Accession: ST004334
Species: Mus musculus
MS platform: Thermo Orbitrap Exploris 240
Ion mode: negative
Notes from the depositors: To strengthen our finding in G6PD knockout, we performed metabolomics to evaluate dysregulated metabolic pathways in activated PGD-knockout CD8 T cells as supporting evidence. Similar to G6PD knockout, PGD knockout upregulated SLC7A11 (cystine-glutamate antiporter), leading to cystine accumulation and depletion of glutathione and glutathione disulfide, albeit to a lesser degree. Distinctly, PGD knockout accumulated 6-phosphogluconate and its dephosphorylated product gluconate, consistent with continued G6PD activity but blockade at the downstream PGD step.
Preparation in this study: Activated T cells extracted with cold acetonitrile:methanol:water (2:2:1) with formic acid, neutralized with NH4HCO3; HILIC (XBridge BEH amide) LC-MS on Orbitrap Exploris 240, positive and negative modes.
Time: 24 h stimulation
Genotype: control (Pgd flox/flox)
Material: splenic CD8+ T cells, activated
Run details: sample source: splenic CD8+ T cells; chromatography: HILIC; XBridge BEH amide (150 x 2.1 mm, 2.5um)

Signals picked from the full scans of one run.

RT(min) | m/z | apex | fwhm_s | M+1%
1.07 | 116.934 | 8.1e5 | 18 | -
1.07 | 227.691 | 2.6e5 | 7 | -
1.35 | 89.024 | 5.2e5 | 17 | -
1.35 | 196.903 | 9.1e4 | 34 | -
1.51 | 214.833 | 6.5e5 | 6 | -
1.51 | 212.835 | 5.1e5 | 6 | -
1.66 | 119.017 | 6.5e5 | 6 | -
1.78 | 236.953 | 2.8e5 | 23 | -
1.78 | 258.122 | 1.5e5 | 9 | 20
1.78 | 286.135 | 1.2e5 | 8 | 26
1.80 | 203.869 | 7.8e5 | 21 | -
1.80 | 214.833 | 7.4e5 | 21 | -
1.80 | 280.135 | 7.3e5 | 10 | 25
1.80 | 212.835 | 6.2e5 | 21 | -
1.80 | 103.957 | 4.8e5 | 64 | -
1.80 | 221.862 | 3.5e5 | 44 | -
1.80 | 569.244 | 1.6e5 | 6 | 22
1.80 | 222.093 | 9.1e4 | 7 | -
1.80 | 236.109 | 7.4e4 | 9 | -
1.80 | 279.127 | 6.2e4 | 10 | 29
1.80 | 605.315 | 6.1e4 | 6 | -
1.80 | 288.141 | 5.3e4 | 10 | -
1.82 | 119.017 | 7.7e5 | 27 | -
1.82 | 489.277 | 5.9e5 | 9 | 31
1.82 | 266.120 | 4.8e5 | 8 | 22
1.82 | 547.262 | 3.0e5 | 8 | 25
1.82 | 258.104 | 1.3e5 | 9 | 22
1.82 | 167.837 | 8.8e4 | 23 | -
1.82 | 221.085 | 8.0e4 | 7 | -
1.82 | 281.133 | 6.0e4 | 9 | 26
1.82 | 274.631 | 5.8e4 | 9 | -
1.82 | 267.117 | 3.8e4 | 8 | -
1.84 | 169.834 | 1.1e5 | 24 | -
1.84 | 260.109 | 1.0e5 | 8 | 21
1.84 | 433.140 | 9.5e4 | 10 | 27
1.84 | 340.966 | 5.0e4 | 10 | -
1.86 | 149.945 | 4.7e5 | 64 | -
1.86 | 230.091 | 4.2e4 | 12 | -
1.88 | 293.180 | 6.0e5 | 8 | 13
1.88 | 465.304 | 4.4e5 | 8 | 27
1.88 | 534.302 | 4.0e5 | 9 | 23
1.88 | 155.002 | 3.4e5 | 70 | -
1.88 | 85.030 | 3.3e5 | 45 | -
1.88 | 421.226 | 2.7e5 | 9 | 20
1.88 | 215.038 | 1.6e5 | 10 | -
1.88 | 98.949 | 1.1e5 | 11 | -
1.88 | 659.249 | 9.2e4 | 6 | 34
1.88 | 506.271 | 8.5e4 | 7 | 25
1.88 | 344.978 | 8.5e4 | 8 | -
1.88 | 194.853 | 6.5e4 | 10 | -
1.88 | 321.211 | 5.4e4 | 10 | -
1.88 | 207.070 | 5.4e4 | 7 | -
1.88 | 245.096 | 4.5e4 | 5 | -
1.89 | 230.997 | 8.1e5 | 11 | 8
1.89 | 73.030 | 3.6e5 | 21 | -
1.89 | 294.982 | 2.8e5 | 7 | -
1.89 | 456.274 | 2.7e5 | 6 | 21
1.89 | 309.175 | 1.3e5 | 10 | 16
1.89 | 312.973 | 1.2e5 | 7 | -
1.89 | 569.265 | 1.1e5 | 7 | 32
1.89 | 280.117 | 1.0e5 | 10 | 27
1.89 | 180.878 | 9.3e4 | 4 | -
1.89 | 200.986 | 8.3e4 | 11 | -
1.89 | 283.075 | 8.1e4 | 6 | -
1.89 | 248.990 | 7.9e4 | 10 | -
1.89 | 216.075 | 7.0e4 | 6 | -
1.89 | 268.983 | 6.9e4 | 7 | -
1.89 | 353.199 | 6.5e4 | 12 | -
1.89 | 337.206 | 6.4e4 | 9 | -
1.89 | 121.322 | 5.8e4 | 7 | -
1.89 | 362.968 | 5.3e4 | 8 | -
1.89 | 279.164 | 5.3e4 | 9 | -
1.89 | 499.150 | 4.7e4 | 10 | -
1.89 | 500.300 | 4.7e4 | 7 | -
1.89 | 585.209 | 4.6e4 | 7 | -
1.89 | 493.319 | 4.3e4 | 7 | -
1.89 | 229.083 | 4.1e4 | 6 | -
1.89 | 381.230 | 4.0e4 | 12 | -
1.89 | 498.285 | 3.6e4 | 7 | -
1.91 | 89.024 | 8.1e5 | 29 | -
1.91 | 201.023 | 4.4e5 | 11 | 7
1.91 | 465.289 | 3.6e5 | 6 | 24
1.91 | 281.125 | 2.7e5 | 12 | 29
1.91 | 353.048 | 2.5e5 | 15 | 19
1.91 | 250.145 | 1.6e5 | 9 | 15
1.91 | 268.852 | 1.4e5 | 23 | -
1.91 | 351.126 | 1.4e5 | 9 | 17
1.91 | 202.079 | 1.2e5 | 12 | -
1.91 | 227.691 | 9.3e4 | 9 | -
1.91 | 290.083 | 8.3e4 | 5 | -
1.91 | 262.976 | 7.7e4 | 9 | -
1.91 | 218.986 | 7.2e4 | 9 | -
1.91 | 199.007 | 6.0e4 | 10 | -
1.91 | 334.977 | 5.2e4 | 9 | -
1.91 | 217.017 | 4.9e4 | 19 | -
1.91 | 409.166 | 4.0e4 | 9 | -
1.91 | 337.054 | 4.0e4 | 7 | -
1.91 | 481.299 | 3.9e4 | 6 | -
1.91 | 353.214 | 3.9e4 | 7 | -
1.91 | 328.771 | 3.8e4 | 21 | -
1.91 | 397.225 | 3.7e4 | 9 | -
1.93 | 235.841 | 7.9e5 | 17 | 2
1.93 | 557.201 | 6.5e5 | 5 | 36
1.93 | 278.097 | 2.1e5 | 5 | 30
1.93 | 269.812 | 1.9e5 | 13 | -
1.93 | 467.304 | 1.5e5 | 8 | 24
1.93 | 249.150 | 1.5e5 | 8 | 17
1.93 | 155.874 | 1.3e5 | 34 | -
1.93 | 270.850 | 1.1e5 | 20 | -
1.93 | 337.185 | 1.0e5 | 6 | -
1.93 | 307.146 | 8.6e4 | 9 | -
1.93 | 135.929 | 7.9e4 | 18 | -
1.93 | 164.901 | 7.9e4 | 15 | -
1.93 | 168.989 | 7.3e4 | 9 | -
1.93 | 358.743 | 7.3e4 | 11 | -
1.93 | 215.067 | 6.5e4 | 5 | -
1.93 | 585.196 | 6.2e4 | 5 | -
1.93 | 485.135 | 6.1e4 | 10 | -
1.93 | 212.979 | 5.8e4 | 7 | -
1.93 | 183.013 | 5.3e4 | 9 | -
1.93 | 259.118 | 5.2e4 | 15 | -
1.93 | 105.920 | 5.2e4 | 10 | -
1.93 | 437.257 | 4.9e4 | 6 | -
1.93 | 395.150 | 4.8e4 | 8 | -
1.93 | 251.836 | 4.1e4 | 14 | -
1.95 | 315.137 | 5.4e5 | 8 | 16
1.95 | 434.308 | 2.9e5 | 6 | 25
1.95 | 203.002 | 2.8e5 | 16 | -
1.95 | 179.919 | 2.6e5 | 19 | -
1.95 | 226.018 | 1.8e5 | 12 | -
1.95 | 485.305 | 1.5e5 | 8 | -
1.95 | 229.054 | 1.4e5 | 8 | -
1.95 | 239.838 | 1.2e5 | 17 | -
1.95 | 323.169 | 1.2e5 | 8 | -
1.95 | 135.945 | 1.1e5 | 6 | -
1.95 | 309.153 | 1.1e5 | 8 | -
1.95 | 181.917 | 1.0e5 | 19 | -
1.95 | 277.145 | 8.6e4 | 9 | -
1.95 | 283.137 | 7.3e4 | 8 | -
1.95 | 282.058 | 7.1e4 | 13 | 24
1.95 | 266.101 | 6.1e4 | 5 | -
1.95 | 278.635 | 4.4e4 | 3 | -
1.95 | 137.941 | 4.0e4 | 5 | -
1.95 | 356.744 | 3.9e4 | 13 | -
1.95 | 253.834 | 3.7e4 | 14 | -
1.97 | 283.111 | 3.0e5 | 7 | 12
1.97 | 270.026 | 1.0e5 | 8 | -
1.97 | 230.013 | 6.5e4 | 14 | -
1.97 | 162.982 | 4.5e4 | 11 | -
1.97 | 397.205 | 4.0e4 | 7 | -
1.97 | 406.276 | 3.7e4 | 6 | -
1.97 | 118.993 | 3.6e4 | 9 | -
1.98 | 178.881 | 6.7e5 | 8 | -
1.98 | 180.879 | 2.6e5 | 12 | -
1.98 | 267.813 | 2.2e5 | 13 | -
1.98 | 162.903 | 2.0e5 | 15 | -
1.98 | 181.054 | 7.5e4 | 8 | -
1.98 | 399.220 | 6.8e4 | 7 | -
1.98 | 267.109 | 6.5e4 | 6 | -
1.98 | 211.134 | 4.7e4 | 12 | -
1.98 | 271.810 | 3.7e4 | 10 | -
2.00 | 297.244 | 2.6e5 | 6 | 15
2.00 | 212.002 | 2.0e5 | 9 | -
2.00 | 209.082 | 5.9e4 | 7 | -
2.00 | 150.902 | 4.5e4 | 15 | -
2.00 | 341.178 | 4.2e4 | 7 | -
2.02 | 277.018 | 2.5e5 | 7 | 10
2.02 | 269.213 | 2.3e5 | 6 | 13
2.02 | 223.134 | 1.4e5 | 7 | -
2.02 | 287.106 | 6.1e4 | 5 | -
2.02 | 327.164 | 3.8e4 | 7 | -
2.04 | 242.013 | 3.9e5 | 11 | 7
2.04 | 239.997 | 1.9e5 | 9 | -
2.06 | 129.056 | 4.7e5 | 9 | 4
2.06 | 253.145 | 2.5e5 | 9 | 11
2.06 | 118.904 | 1.1e5 | 5 | -
2.06 | 116.907 | 1.0e5 | 5 | -
2.06 | 156.067 | 6.1e4 | 6 | -
2.06 | 211.053 | 4.8e4 | 6 | -
2.06 | 249.808 | 3.6e4 | 14 | -
2.09 | 215.838 | 7.5e5 | 26 | -
2.09 | 116.929 | 6.9e5 | 14 | -
2.09 | 239.130 | 4.7e5 | 7 | 8
2.09 | 217.836 | 3.2e5 | 25 | -
2.09 | 239.149 | 2.9e5 | 5 | 23
2.09 | 282.021 | 1.5e5 | 5 | -
2.09 | 247.810 | 9.2e4 | 22 | -
2.09 | 393.040 | 8.7e4 | 7 | -
2.09 | 240.138 | 7.5e4 | 7 | -
2.09 | 348.256 | 4.1e4 | 5 | -
2.11 | 280.622 | 3.7e5 | 5 | -
2.11 | 224.803 | 9.1e4 | 28 | -
2.11 | 320.227 | 8.1e4 | 5 | -
2.11 | 147.012 | 7.7e4 | 11 | -
2.11 | 413.200 | 6.9e4 | 7 | -
2.11 | 195.139 | 5.6e4 | 7 | -
2.11 | 290.083 | 4.2e4 | 7 | -
2.13 | 225.133 | 4.7e5 | 5 | 21
2.13 | 172.958 | 4.6e5 | 6 | -
2.13 | 451.273 | 6.9e4 | 6 | -
2.13 | 157.872 | 6.4e4 | 24 | -
2.13 | 207.012 | 5.4e4 | 5 | -
2.13 | 409.404 | 4.8e4 | 6 | -
2.13 | 255.088 | 4.0e4 | 5 | -
2.13 | 395.389 | 3.9e4 | 5 | -
2.13 | 423.420 | 3.7e4 | 5 | -
2.15 | 299.260 | 4.6e5 | 5 | 14
2.15 | 248.080 | 4.5e5 | 6 | 22
2.15 | 408.134 | 1.1e5 | 8 | -
2.15 | 313.239 | 9.6e4 | 5 | -
2.15 | 367.064 | 8.4e4 | 5 | -
2.15 | 241.072 | 7.9e4 | 5 | -
2.15 | 381.373 | 7.2e4 | 6 | -
2.17 | 125.900 | 6.9e5 | 11 | -
2.17 | 483.169 | 3.5e5 | 5 | 28
2.17 | 367.357 | 1.2e5 | 7 | -
2.17 | 285.244 | 9.3e4 | 5 | -
2.17 | 419.256 | 8.5e4 | 6 | -
2.17 | 353.341 | 7.9e4 | 6 | -
2.17 | 199.007 | 6.6e4 | 6 | -
2.17 | 281.140 | 4.5e4 | 7 | -
2.19 | 365.341 | 3.8e5 | 5 | -
2.19 | 339.325 | 2.7e5 | 6 | 22
2.19 | 84.951 | 2.7e5 | 8 | -
2.19 | 325.311 | 1.9e5 | 7 | -
2.19 | 363.325 | 1.0e5 | 5 | -
2.19 | 137.024 | 8.7e4 | 5 | -
2.19 | 387.326 | 7.8e4 | 5 | -
2.19 | 358.241 | 7.7e4 | 5 | -
2.21 | 89.024 | 7.9e5 | 43 | -
2.21 | 359.294 | 5.5e5 | 4 | -
2.21 | 333.280 | 3.9e5 | 5 | -
2.21 | 368.262 | 3.1e5 | 5 | -
2.21 | 232.024 | 2.4e5 | 4 | -
2.21 | 357.278 | 2.4e5 | 4 | -
2.21 | 189.104 | 2.2e5 | 5 | -
2.21 | 118.005 | 1.9e5 | 51 | -
2.21 | 337.311 | 1.7e5 | 4 | -
2.21 | 256.029 | 1.3e5 | 5 | -
2.21 | 100.934 | 8.7e4 | 9 | -
2.21 | 235.134 | 4.1e4 | 10 | -
2.23 | 243.196 | 2.6e5 | 8 | -
2.23 | 668.282 | 2.6e5 | 5 | 29
2.23 | 72.701 | 2.4e5 | 4 | -
2.23 | 433.273 | 2.3e5 | 4 | -
2.23 | 347.258 | 2.3e5 | 4 | -
2.23 | 670.298 | 1.8e5 | 4 | -
2.23 | 251.129 | 1.4e5 | 11 | -
2.23 | 304.770 | 1.3e5 | 24 | -
2.23 | 313.286 | 1.1e5 | 4 | -
2.23 | 640.250 | 1.0e5 | 4 | -
2.23 | 686.293 | 9.6e4 | 5 | -
2.23 | 326.147 | 6.5e4 | 4 | -
2.25 | 307.264 | 8.1e5 | 5 | 31
2.25 | 623.201 | 5.6e5 | 5 | 32
2.25 | 295.264 | 5.4e5 | 5 | -
2.25 | 717.299 | 5.2e5 | 6 | 27
2.25 | 686.196 | 5.1e5 | 5 | 41
2.25 | 335.153 | 5.0e5 | 6 | 49
2.25 | 269.140 | 4.9e5 | 6 | -
2.25 | 405.242 | 3.7e5 | 3 | -
2.25 | 188.096 | 2.9e5 | 6 | -
2.25 | 372.195 | 2.4e5 | 5 | -
2.25 | 377.199 | 2.0e5 | 6 | -
2.25 | 451.150 | 1.4e5 | 4 | -
2.25 | 175.089 | 8.9e4 | 4 | -
2.25 | 165.021 | 6.9e4 | 20 | -
2.26 | 565.520 | 6.4e5 | 4 | 41
2.26 | 284.257 | 4.6e5 | 4 | -
2.26 | 301.217 | 4.2e5 | 6 | -
2.26 | 388.154 | 3.9e5 | 7 | 29
2.26 | 489.324 | 2.5e5 | 4 | -
2.26 | 339.925 | 2.3e5 | 16 | -
2.26 | 70.816 | 2.1e5 | 5 | -
2.26 | 343.284 | 1.6e5 | 5 | -
2.26 | 339.289 | 1.4e5 | 3 | -
2.26 | 301.768 | 1.2e5 | 4 | -
2.28 | 537.489 | 5.9e5 | 5 | -
2.28 | 256.243 | 3.8e5 | 7 | -
2.28 | 299.259 | 2.7e5 | 5 | -
2.28 | 693.258 | 2.1e5 | 6 | -
2.28 | 300.200 | 2.0e5 | 5 | -
2.28 | 127.897 | 1.5e5 | 25 | -
2.28 | 326.772 | 1.4e5 | 11 | -
2.28 | 293.249 | 1.2e5 | 6 | -
2.28 | 341.268 | 1.2e5 | 8 | -
2.28 | 227.997 | 9.5e4 | 10 | -
2.28 | 335.738 | 6.9e4 | 11 | -
2.28 | 130.944 | 6.2e4 | 15 | -
2.30 | 256.227 | 8.0e5 | 5 | -
2.30 | 182.046 | 6.9e5 | 9 | -
2.30 | 672.293 | 6.2e5 | 6 | 31
2.30 | 161.914 | 6.0e5 | 10 | -
2.30 | 703.299 | 5.5e5 | 7 | 20
2.30 | 525.489 | 5.2e5 | 4 | -
2.30 | 344.164 | 4.9e5 | 5 | -
2.30 | 461.293 | 4.3e5 | 5 | -
2.30 | 896.544 | 3.9e5 | 4 | -
2.30 | 968.226 | 3.6e5 | 5 | 64
2.30 | 409.089 | 3.2e5 | 5 | -
2.30 | 258.240 | 3.0e5 | 4 | -
2.30 | 317.251 | 2.6e5 | 4 | -
2.30 | 737.285 | 2.5e5 | 6 | 54
2.30 | 675.268 | 2.5e5 | 7 | -
2.30 | 187.098 | 2.3e5 | 6 | -
2.30 | 341.003 | 2.3e5 | 9 | -
2.30 | 689.267 | 2.0e5 | 7 | -
2.30 | 282.281 | 1.8e5 | 6 | -
2.30 | 721.290 | 1.8e5 | 7 | -
2.30 | 150.921 | 1.8e5 | 16 | -
2.30 | 312.291 | 1.8e5 | 7 | -
2.30 | 301.238 | 1.8e5 | 5 | -
2.30 | 249.186 | 1.8e5 | 4 | -
2.30 | 353.037 | 1.8e5 | 5 | -
2.30 | 346.162 | 1.7e5 | 6 | -
2.30 | 914.534 | 1.6e5 | 5 | -
2.30 | 110.976 | 1.5e5 | 14 | -
2.30 | 303.766 | 1.5e5 | 19 | -
2.30 | 188.904 | 1.3e5 | 16 | -
2.30 | 251.202 | 1.3e5 | 7 | -
2.30 | 344.279 | 1.1e5 | 7 | -
2.30 | 717.280 | 1.1e5 | 6 | -
2.30 | 305.763 | 1.1e5 | 17 | -
2.30 | 115.921 | 1.1e5 | 10 | -
2.30 | 152.919 | 1.1e5 | 16 | -
2.30 | 306.769 | 1.0e5 | 30 | -
2.30 | 357.936 | 8.5e4 | 10 | -
2.31 | 482.294 | 7.9e5 | 5 | 26
2.31 | 700.325 | 7.1e5 | 7 | 31
2.31 | 690.284 | 6.9e5 | 7 | 28
2.31 | 156.963 | 6.4e5 | 28 | -
2.31 | 894.207 | 6.2e5 | 5 | 63
2.31 | 718.315 | 6.0e5 | 12 | 31
2.31 | 271.228 | 5.1e5 | 4 | -
2.31 | 753.280 | 4.8e5 | 5 | 43
2.31 | 286.184 | 4.8e5 | 5 | -
2.31 | 497.457 | 4.5e5 | 4 | 32
2.31 | 171.103 | 4.2e5 | 5 | -
2.31 | 351.032 | 4.0e5 | 5 | -
2.31 | 735.269 | 3.3e5 | 6 | -
2.31 | 886.504 | 3.1e5 | 5 | -
2.31 | 315.254 | 3.0e5 | 6 | -
2.31 | 434.308 | 2.1e5 | 5 | -
2.31 | 732.295 | 2.1e5 | 6 | -
2.31 | 203.087 | 2.0e5 | 7 | -
2.31 | 251.890 | 1.9e5 | 12 | -
2.31 | 259.246 | 1.8e5 | 5 | -
2.31 | 725.248 | 1.6e5 | 5 | -
2.31 | 239.201 | 1.5e5 | 7 | -
2.31 | 253.889 | 1.3e5 | 14 | -
2.31 | 250.817 | 1.3e5 | 14 | -
2.31 | 704.264 | 1.1e5 | 6 | -
2.31 | 654.284 | 1.0e5 | 6 | -
2.31 | 244.897 | 8.2e4 | 11 | -
2.31 | 166.016 | 7.9e4 | 16 | -
2.31 | 101.024 | 5.8e4 | 12 | -
2.33 | 483.441 | 5.6e5 | 4 | -
2.33 | 148.906 | 5.3e5 | 8 | -
2.33 | 695.313 | 3.4e5 | 7 | 34
2.33 | 186.906 | 3.2e5 | 16 | -
2.33 | 387.096 | 3.1e5 | 9 | -
2.33 | 734.310 | 2.7e5 | 6 | -
2.33 | 343.226 | 2.5e5 | 5 | -
2.33 | 277.181 | 2.4e5 | 5 | -
2.33 | 750.305 | 2.3e5 | 9 | 50
2.33 | 697.292 | 1.8e5 | 5 | -
2.33 | 312.731 | 1.8e5 | 17 | -
2.33 | 706.279 | 1.3e5 | 5 | -
2.33 | 719.295 | 8.2e4 | 5 | -
2.34 | 319.228 | 3.9e5 | 7 | -
2.34 | 277.018 | 3.2e5 | 8 | -
2.34 | 225.186 | 2.5e5 | 6 | -
2.34 | 345.242 | 1.6e5 | 8 | -
2.34 | 159.887 | 1.2e5 | 16 | -
2.34 | 408.298 | 1.0e5 | 4 | -
2.34 | 209.949 | 7.9e4 | 15 | -
2.34 | 500.336 | 7.6e4 | 7 | -
2.34 | 347.257 | 6.7e4 | 6 | -
2.36 | 356.170 | 3.9e5 | 5 | -
2.36 | 125.900 | 3.2e5 | 11 | -
2.36 | 407.294 | 3.0e5 | 8 | 80
2.36 | 245.895 | 3.0e5 | 19 | -
2.36 | 249.893 | 2.6e5 | 15 | -
2.36 | 354.300 | 2.4e5 | 8 | -
2.36 | 445.368 | 2.3e5 | 5 | -
2.36 | 258.153 | 1.9e5 | 6 | -
2.36 | 255.630 | 1.8e5 | 4 | -
2.36 | 501.216 | 1.1e5 | 4 | -
2.36 | 231.943 | 1.1e5 | 27 | -
2.36 | 211.171 | 8.5e4 | 11 | -
2.38 | 524.111 | 6.8e5 | 6 | 31
2.38 | 240.063 | 5.4e5 | 9 | -
2.38 | 124.984 | 4.3e5 | 20 | -
2.38 | 326.270 | 2.6e5 | 7 | -
2.38 | 222.874 | 2.1e5 | 16 | -
2.38 | 423.205 | 1.7e5 | 5 | -
2.38 | 295.228 | 1.4e5 | 8 | -
2.38 | 461.362 | 1.2e5 | 4 | -
2.38 | 183.037 | 1.2e5 | 8 | -
2.38 | 433.367 | 1.1e5 | 4 | -
